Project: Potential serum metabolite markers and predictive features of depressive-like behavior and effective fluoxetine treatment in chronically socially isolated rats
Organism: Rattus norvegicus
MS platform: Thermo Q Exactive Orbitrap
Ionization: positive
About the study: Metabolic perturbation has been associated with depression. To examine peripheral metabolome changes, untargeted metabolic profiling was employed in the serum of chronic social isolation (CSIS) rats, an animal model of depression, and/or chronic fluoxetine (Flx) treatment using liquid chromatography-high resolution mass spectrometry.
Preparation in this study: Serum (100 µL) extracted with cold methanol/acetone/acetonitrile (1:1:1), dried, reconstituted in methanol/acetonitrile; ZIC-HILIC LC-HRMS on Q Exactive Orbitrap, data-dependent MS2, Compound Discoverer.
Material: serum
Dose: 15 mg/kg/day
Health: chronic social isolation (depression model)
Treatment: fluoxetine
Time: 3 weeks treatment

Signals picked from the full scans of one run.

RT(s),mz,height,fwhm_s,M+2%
403,141.113,9.2e4,109,-
403,114.055,8.9e4,20,-
403,113.071,8.3e4,10,-
403,246.169,8.3e4,10,-
403,144.138,5.2e4,46,-
403,308.185,4.7e4,26,-
403,820.581,4.7e4,30,-
403,816.548,4.7e4,13,-
403,169.977,4.3e4,46,-
403,100.072,3.6e4,63,-
403,238.082,3.3e4,73,-
403,186.981,3.0e4,63,-
406,286.200,5.4e5,13,-
406,216.159,4.3e5,13,-
406,274.201,2.4e5,17,-
406,409.178,2.3e5,17,-
406,827.588,2.3e5,13,-
406,158.117,2.2e5,16,-
406,271.092,1.5e5,10,-
406,272.185,1.3e5,33,-
406,459.181,1.2e5,20,-
406,810.558,9.9e4,10,-
406,223.988,6.7e4,26,-
406,808.545,6.7e4,33,-
406,214.143,5.7e4,23,-
406,818.565,4.3e4,33,-
406,361.272,3.7e4,23,-
406,251.185,3.4e4,119,-
409,123.080,3.0e4,40,-
412,780.588,8.5e5,13,-
412,748.526,8.2e5,10,-
412,776.557,7.0e5,13,-
412,778.572,5.7e5,13,-
412,302.214,5.7e5,10,-
412,774.541,2.6e5,13,-
412,458.177,2.1e5,13,-
412,804.589,1.7e5,13,-
412,808.619,1.7e5,13,-
412,806.603,1.4e5,13,-
412,788.519,6.6e4,17,-
416,300.198,7.3e5,13,-
416,516.298,4.2e5,13,-
416,262.128,2.6e5,17,-
416,498.287,2.0e5,10,-
416,462.266,1.6e5,10,-
416,792.552,1.5e5,33,-
416,83.040,9.7e4,30,-
416,216.123,5.9e4,24,-
416,790.534,5.8e4,30,-
416,824.611,3.7e4,24,-
416,80.037,2.6e4,27,-
419,768.552,1.4e6,13,-
419,627.533,1.2e6,20,11
419,83.058,1.0e6,47,-
419,766.536,4.4e5,17,-
419,298.114,3.5e5,13,-
419,764.521,2.7e5,20,-
419,286.152,2.4e5,20,-
419,244.117,6.1e4,13,-
419,746.511,5.3e4,13,-
423,876.558,1.3e6,17,23
423,754.570,7.3e5,17,-
423,740.521,6.4e5,14,-
423,274.183,6.2e5,10,-
423,599.502,6.1e5,14,-
423,887.561,6.0e5,20,15
423,302.195,4.1e5,14,-
423,782.601,2.8e5,17,-
423,859.530,2.8e5,20,-
423,702.541,2.3e5,13,-
423,242.094,2.0e5,10,-
423,728.557,1.4e5,13,-
423,890.573,1.3e5,17,-
423,722.510,1.1e5,14,-
423,810.634,7.5e4,17,-
423,613.517,5.5e4,17,-
426,744.552,1.5e6,13,20
426,301.139,8.5e5,13,-
426,442.352,7.5e5,17,-
426,716.521,7.5e5,10,-
426,742.536,3.5e5,13,-
426,796.583,2.5e5,13,-
426,784.545,1.2e5,20,-
426,794.567,1.0e5,30,-
426,83.048,6.3e4,66,-
426,762.504,4.5e4,17,-
429,74.060,1.5e6,20,-
429,885.547,1.2e6,20,-
429,852.557,1.1e6,17,25
429,74.096,9.6e5,27,-
429,880.588,7.0e5,20,19
429,416.336,6.9e5,23,-
429,444.368,5.4e5,13,-
429,575.502,5.1e5,13,-
429,294.169,4.8e5,13,-
429,160.133,4.1e5,17,-
429,857.515,3.9e5,17,-
429,414.321,3.7e5,17,-
429,625.518,3.6e5,20,-
429,603.534,3.6e5,20,-
